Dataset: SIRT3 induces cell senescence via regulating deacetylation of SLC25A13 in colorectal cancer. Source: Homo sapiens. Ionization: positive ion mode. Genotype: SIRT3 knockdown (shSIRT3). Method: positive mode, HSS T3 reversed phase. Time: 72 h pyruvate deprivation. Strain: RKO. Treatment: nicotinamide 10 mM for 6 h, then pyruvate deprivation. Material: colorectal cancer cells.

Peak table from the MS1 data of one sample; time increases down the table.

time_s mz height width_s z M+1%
699 866.4758 1.9e6 3 1 57
699 295.1159 1.4e6 4 - -
699 96.8410 1.3e6 18 - -
699 255.5808 1.2e6 5 - -
699 256.5810 8.8e5 3 - -
699 272.1992 7.2e5 3 - -
699 454.2803 6.2e5 3 - -
699 283.2617 4.6e5 26 - -
700 846.4369 6.0e6 4 1 42
700 135.0797 5.8e6 3 - -
700 867.3661 3.9e6 3 1 50
700 299.1471 2.5e6 4 - -
700 501.4962 2.4e6 4 - -
700 229.2387 2.2e6 5 2 34
700 91.0543 2.2e6 5 - -
700 251.2516 1.8e6 3 - -
700 457.4702 1.6e6 7 1 47
700 584.3160 8.8e5 4 - -
700 308.2201 8.5e5 3 - -
700 298.3451 8.0e5 5 - -
700 284.3296 5.8e5 9 - -
700 312.3606 5.8e5 5 - -
701 476.2747 5.0e6 5 - -
701 124.0865 4.3e6 65 - -
701 336.1552 3.7e6 4 1 21
701 269.2459 2.0e6 13 - -
701 504.3398 1.1e6 19 - -
701 277.0943 8.2e5 4 - -
701 488.2976 8.1e5 3 - -
701 413.2129 7.9e5 4 - -
701 251.2356 6.5e5 14 - -
701 893.2417 5.8e5 9 - -
701 564.3023 5.1e5 4 - -
701 398.3242 4.1e5 14 - -
702 247.1384 1.2e6 7 - -
702 307.7877 8.3e5 8 - -
702 504.3051 5.4e5 10 - -
702 384.2574 5.2e5 13 - -
702 249.1835 4.9e5 6 - -
703 238.0341 4.4e6 4 - -
703 256.2256 2.4e6 5 - -
703 491.2271 1.1e6 3 - -
703 199.1795 8.3e5 5 - -
703 183.1846 8.3e5 4 - -
703 230.1435 8.3e5 4 - -
703 580.3380 7.1e5 3 - -
703 493.2247 5.7e5 3 - -
703 341.3032 4.4e5 17 - -
703 453.3137 4.2e5 6 - -
704 468.4385 4.1e6 3 1 30
704 496.3273 3.5e6 5 - -
704 195.1369 3.5e6 4 - -
704 173.0952 2.3e6 5 - -
704 494.2841 8.2e5 3 - -
704 339.3433 6.9e5 37 - -
704 111.5216 6.0e5 16 - -
704 377.7273 6.0e5 10 - -
704 184.0680 4.0e5 4 - -
704 274.6237 1.2e6 6 - -
704 548.3681 1.2e6 23 1 40
704 336.3102 1.1e6 8 - -
704 512.3325 9.4e5 6 - -
704 283.2404 8.0e5 4 - -
704 358.2757 5.1e5 10 - -
704 760.5080 4.7e5 9 - -
704 764.5171 4.2e5 30 - -
704 802.5298 4.0e5 9 - -
704 790.5693 3.9e5 19 - -
705 434.3368 4.2e6 24 1 29
705 84.5080 3.2e6 34 - -
705 538.4410 2.7e6 4 1 40
705 540.3026 2.1e6 6 1 21
705 84.5069 1.8e6 23 - -
705 506.3580 1.2e6 15 - -
705 506.3216 1.0e6 10 1 29
705 295.7579 8.1e5 4 - -
705 187.9995 6.4e5 20 - -
705 702.5346 4.1e5 7 - -
705 295.2252 3.8e5 10 - -
705 456.3192 3.8e5 6 - -
706 474.2566 2.9e6 6 1 22
706 398.4334 2.7e6 4 - -
706 297.2408 6.2e5 14 - -
707 338.3397 2.5e6 67 - -
707 108.0806 2.5e6 49 - -
707 236.1632 1.4e6 5 - -
707 410.2638 1.2e6 9 - -
707 560.3331 1.1e6 4 - -
707 331.2827 4.2e5 5 - -
708 382.4384 3.6e6 4 - -
708 288.2516 1.4e6 5 - -
708 453.1461 1.0e6 5 - -
708 532.3351 6.9e5 16 - -
708 760.6379 5.9e5 10 - -
708 512.3587 4.2e5 12 - -
709 288.7680 2.1e6 4 2 38
709 302.7655 8.1e5 4 - -
709 209.1888 7.5e5 5 - -
709 227.1993 6.7e5 9 - -
709 211.5418 5.7e5 12 - -
709 165.9821 5.5e5 19 - -
709 238.2151 4.8e5 4 - -
709 178.9898 4.8e5 25 - -
709 392.3107 4.0e5 4 - -
710 658.3311 6.7e5 10 - -
710 90.0914 4.7e5 9 - -
710 502.3237 4.3e5 12 - -
711 124.0865 5.8e6 10 - -
711 108.0806 2.7e6 5 - -
711 278.2463 1.6e6 10 - -
711 385.2714 9.8e5 6 - -
711 530.3210 4.3e5 15 - -
711 987.6345 1.8e6 5 1 50
711 182.0083 1.5e6 4 - -
711 529.5274 1.3e6 4 - -
711 352.3188 1.1e6 9 - -
711 393.3675 7.7e5 4 - -
711 521.2811 7.2e5 4 - -
711 308.0385 6.6e5 15 - -
711 289.2010 4.4e5 4 - -
711 123.5789 4.3e5 5 - -
711 230.2103 4.3e5 6 - -
712 104.1068 2.6e6 18 - -
712 361.2715 2.5e6 5 1 25
712 532.2770 1.8e6 6 1 27
712 634.3312 1.3e6 5 - -
712 211.2075 9.4e5 10 - -
712 270.2776 9.1e5 12 - -
712 285.2021 6.8e5 4 - -
712 271.2253 3.8e5 18 - -
713 524.2720 3.8e6 4 - -
713 274.6237 3.4e6 7 2 32
713 500.2720 2.3e6 4 - -
713 337.2716 1.8e6 4 - -
713 278.6081 1.2e6 4 - -
713 995.6034 7.4e5 4 - -
713 693.5578 7.1e5 27 - -
713 476.3118 6.3e5 5 - -
713 610.3309 6.1e5 5 - -
713 295.1371 5.3e5 7 - -
713 584.2903 5.3e5 7 - -
714 485.5013 4.1e6 5 1 31
714 84.5080 3.7e6 18 - -
714 346.2727 5.2e5 5 - -
714 693.5219 4.1e5 6 - -
714 139.1111 3.8e5 10 - -
715 400.2782 2.9e6 4 1 28
715 548.2717 2.5e6 5 1 29
715 452.3108 2.1e6 20 1 29
715 454.3268 1.8e6 6 - -
715 244.2257 1.5e6 4 - -
716 440.2745 9.4e5 8 - -
716 422.2602 7.9e5 4 - -
716 290.6079 5.0e5 8 - -
716 760.5082 5.0e5 4 - -
716 390.2334 4.9e5 25 - -
716 691.5407 3.9e5 23 - -
717 312.1113 2.7e6 4 - -
717 294.7681 1.8e6 4 2 35
717 267.7629 1.3e6 4 - -
717 530.3552 6.5e5 15 - -
717 498.3525 5.2e5 5 - -
718 129.1269 7.0e5 4 - -
718 493.3740 6.5e5 13 - -
718 791.5728 4.0e5 7 - -
718 170.0955 4.9e6 4 - -
718 81.6177 5.9e5 26 - -
718 526.3103 5.3e5 7 - -
719 508.3735 6.0e6 17 1 31
719 524.2722 3.6e6 5 1 27
719 96.8415 1.4e6 22 - -
719 227.1993 1.0e6 4 - -
719 354.3345 8.0e5 12 - -
719 269.1731 7.6e5 4 - -
719 436.2799 3.9e5 9 - -
720 542.3188 5.5e6 6 1 31
720 466.2904 3.5e6 5 1 28
720 500.2719 3.1e6 4 1 24
720 430.8858 2.0e6 4 - -
720 590.3180 1.9e6 4 1 35
720 110.5215 1.7e6 11 - -
720 432.8829 1.6e6 4 - -
720 428.8887 1.0e6 4 - -
720 195.1006 1.0e6 4 - -
720 277.2147 8.0e5 9 - -
720 287.6317 6.2e5 6 - -
720 266.6083 5.0e5 4 - -
720 413.3216 4.5e5 11 - -
720 322.1885 4.4e5 6 - -
720 209.1890 4.2e5 4 - -
720 352.3052 3.7e5 4 - -
721 320.2542 2.2e6 9 1 20
721 309.7732 1.6e6 4 - -
721 550.2878 9.4e5 3 - -
721 281.2460 7.5e5 5 - -
721 387.2870 5.3e5 3 - -
721 457.3473 5.2e5 23 - -
721 90.9767 4.8e5 11 - -
721 336.3242 4.3e5 17 - -
722 536.3681 1.3e6 22 - -
722 299.2564 9.8e5 6 - -
722 178.0677 7.3e5 4 - -
722 343.3299 5.3e5 3 - -
723 399.3559 1.8e6 5 - -
723 315.0432 6.5e5 10 - -
723 81.6177 5.6e5 5 - -
723 317.0404 5.2e5 10 - -
724 484.3275 2.0e6 12 - -
724 464.3112 6.3e5 10 - -
724 158.1532 6.2e5 8 - -
725 330.8026 8.3e5 4 - -
725 724.4861 5.6e5 12 - -
726 566.3184 4.3e6 5 1 27
726 104.1069 3.2e6 14 - -
726 223.9871 2.8e6 5 - -
726 740.5518 9.1e5 26 1 48
726 798.5338 7.0e5 11 1 63
726 725.5534 6.7e5 5 - -
726 770.5041 6.2e5 11 - -
726 501.3735 5.0e5 22 - -
726 723.5356 4.8e5 13 - -
726 299.6316 4.3e5 4 - -
726 86.9507 4.3e5 6 - -
726 697.5224 4.1e5 7 - -
726 407.7535 1.8e6 8 2 68
726 420.7614 8.3e5 7 - -
726 196.0158 7.6e5 8 - -
726 169.9765 6.6e5 6 - -
726 130.5211 6.4e5 13 - -
726 289.1368 6.2e5 4 - -
726 138.9946 5.5e5 10 - -
726 330.2429 5.1e5 7 - -
726 152.0559 5.1e5 10 - -
726 163.9897 5.0e5 12 - -
726 406.7458 4.4e5 9 - -
726 399.7623 4.3e5 7 - -
727 279.1575 2.0e6 4 - -
727 414.2338 1.4e6 3 - -
727 330.3047 1.1e6 5 - -
727 393.7381 6.8e5 13 2 47
727 241.2148 6.4e5 3 - -
727 94.0451 6.4e5 12 - -
727 465.3428 4.8e5 9 - -
727 392.7299 4.8e5 6 - -
728 542.3187 4.4e6 7 1 31
728 149.0226 2.7e6 5 - -
728 392.2519 2.0e6 4 - -
728 158.9853 4.2e5 10 - -
729 98.5120 4.6e6 10 - -
729 288.1974 4.6e6 6 1 19
729 81.3938 3.2e6 31 - -
729 454.3138 3.0e6 4 - -
729 89.5068 2.8e6 10 - -
729 338.2734 2.2e6 11 - -
729 273.7628 1.6e6 4 - -
729 263.2353 1.4e6 6 - -
729 298.2724 1.1e6 4 - -
729 113.9634 1.1e6 9 - -
729 506.3580 1.1e6 12 - -
729 513.5328 8.8e5 6 - -
729 813.6792 8.1e5 15 - -
729 279.7628 7.4e5 3 - -
729 336.2761 6.9e5 9 2 42
729 91.5047 4.7e5 5 - -
729 152.9941 4.5e5 12 - -
730 112.0177 6.0e6 6 - -
730 352.2891 5.7e6 16 2 54
730 139.9872 3.8e6 13 - -
730 351.2812 3.7e6 14 - -
730 257.2698 3.6e6 8 2 48
730 131.5329 2.9e6 15 - -
730 205.0160 2.3e6 10 - -
730 307.2613 2.3e6 4 - -
730 110.5215 2.2e6 11 - -
730 109.0222 2.0e6 10 - -
730 772.5795 1.8e6 36 - -
730 731.6005 1.6e6 13 - -
730 329.7699 1.6e6 15 - -
730 141.9826 1.5e6 10 - -
730 207.0164 1.3e6 12 - -
730 793.5881 1.3e6 16 - -
730 156.9899 1.2e6 13 - -
730 181.0135 1.2e6 12 - -
730 729.5859 1.2e6 12 - -
730 788.5396 9.7e5 14 1 57
730 113.0165 9.3e5 6 - -
730 130.5328 9.1e5 9 - -
730 81.6174 9.0e5 9 - -
730 366.3051 7.6e5 6 - -
730 121.0229 6.7e5 10 - -
730 99.5122 6.7e5 3 - -
730 96.8425 5.2e5 10 - -
730 341.3032 5.1e5 11 - -
730 407.3435 5.0e5 13 - -
730 78.1727 5.0e5 15 - -
730 81.6162 4.7e5 9 - -
730 132.0346 4.6e5 7 - -
730 478.3268 4.5e5 15 - -
731 678.5027 4.2e6 16 1 43
731 184.0721 3.1e6 14 - -
731 296.2566 2.7e6 4 1 19
731 677.4910 1.9e6 15 - -
731 241.2260 1.9e6 3 - -
731 96.8417 1.8e6 16 - -
731 111.5217 1.5e6 6 - -
731 132.5306 1.4e6 11 - -
731 692.5169 1.1e6 14 - -
731 90.5070 1.1e6 13 - -
731 794.5623 1.1e6 16 1 54
731 237.2199 8.1e5 9 - -
731 765.5208 7.7e5 3 - -
731 673.5245 7.4e5 14 - -
731 775.5986 6.7e5 12 - -
731 758.0570 6.6e5 10 - -
731 510.3891 6.3e5 16 - -
731 209.0120 6.1e5 8 - -
731 819.6033 5.6e5 5 - -
731 82.7271 5.5e5 13 - -
731 584.4701 5.1e5 8 - -
731 540.4440 4.8e5 7 - -
731 77.9500 4.3e5 9 - -
731 842.6571 4.1e5 6 - -
732 806.5642 5.0e6 22 1 57
732 766.5324 3.9e6 21 - -
732 81.3937 3.7e6 4 - -
732 836.5386 3.4e6 14 1 55
732 87.3990 3.0e6 17 - -
732 742.5323 2.3e6 16 1 42
732 692.5544 2.1e6 12 - -
732 313.2718 2.1e6 5 - -
732 716.5539 2.0e6 19 1 55
732 87.3974 1.8e6 17 - -
732 84.2844 1.6e6 19 - -
732 84.6184 1.6e6 19 - -
732 81.5053 1.5e6 17 - -
732 78.2793 1.3e6 17 - -
732 776.5777 1.2e6 41 1 57
732 586.3320 1.2e6 4 - -
732 812.5385 1.1e6 11 1 36
732 792.5477 1.1e6 16 1 62
732 769.5883 1.1e6 18 - -
732 81.1685 1.0e6 18 - -
732 271.2855 9.7e5 6 - -
732 81.5039 8.5e5 18 - -
732 78.1740 7.9e5 16 - -
732 776.5484 6.4e5 16 - -
732 736.4863 5.8e5 9 - -
732 78.3907 5.5e5 10 - -
732 183.0090 5.4e5 11 - -
732 81.7292 4.6e5 13 - -
732 717.5868 4.1e5 9 - -
732 800.6099 3.9e5 9 - -
732 716.5178 5.1e6 16 - -
732 748.5214 4.8e6 16 1 49
732 329.2682 4.7e6 12 - -
732 768.5477 4.4e6 17 1 52
732 750.5369 4.2e6 20 1 49
732 690.5025 3.4e6 14 1 40
732 524.3684 3.3e6 16 1 35
732 794.5999 3.2e6 16 1 54
732 84.6199 3.0e6 18 - -
732 792.5847 2.6e6 21 - -
732 752.5529 2.4e6 20 1 48
732 740.5171 2.4e6 19 1 47
732 770.6004 2.3e6 20 - -
732 333.2768 2.0e6 7 - -
732 425.3712 2.0e6 5 - -
732 81.3924 1.9e6 9 - -
732 702.5356 1.8e6 18 1 61
732 81.1699 1.8e6 18 - -
732 424.2798 1.6e6 7 - -
732 748.5754 1.6e6 18 1 43
732 835.5987 1.5e6 17 1 79
732 714.5020 1.4e6 14 1 44
732 87.5104 1.4e6 18 - -
732 833.5836 1.3e6 21 - -
732 700.4865 1.3e6 26 - -
732 324.1610 1.2e6 3 - -
732 728.5533 1.2e6 15 - -
732 811.5977 1.2e6 17 - -
732 353.2963 1.2e6 14 2 54
732 820.6151 1.1e6 22 1 67
732 690.5383 1.1e6 16 - -
732 689.5551 1.0e6 25 - -
732 773.5828 1.0e6 15 - -
732 84.2830 9.0e5 18 - -
732 87.5089 8.1e5 18 - -
732 81.2814 8.1e5 17 - -
732 436.3528 8.0e5 28 - -
732 78.2780 7.3e5 41 - -
732 84.7313 7.2e5 17 - -
732 111.5188 6.7e5 6 - -
732 365.2969 6.7e5 9 - -
732 356.2918 6.2e5 12 - -
732 738.5014 6.0e5 22 - -
732 775.5408 5.8e5 14 - -
732 176.1254 5.7e5 11 - -
732 700.5230 5.6e5 12 - -
732 545.3993 5.3e5 11 - -
732 78.5032 5.2e5 18 - -
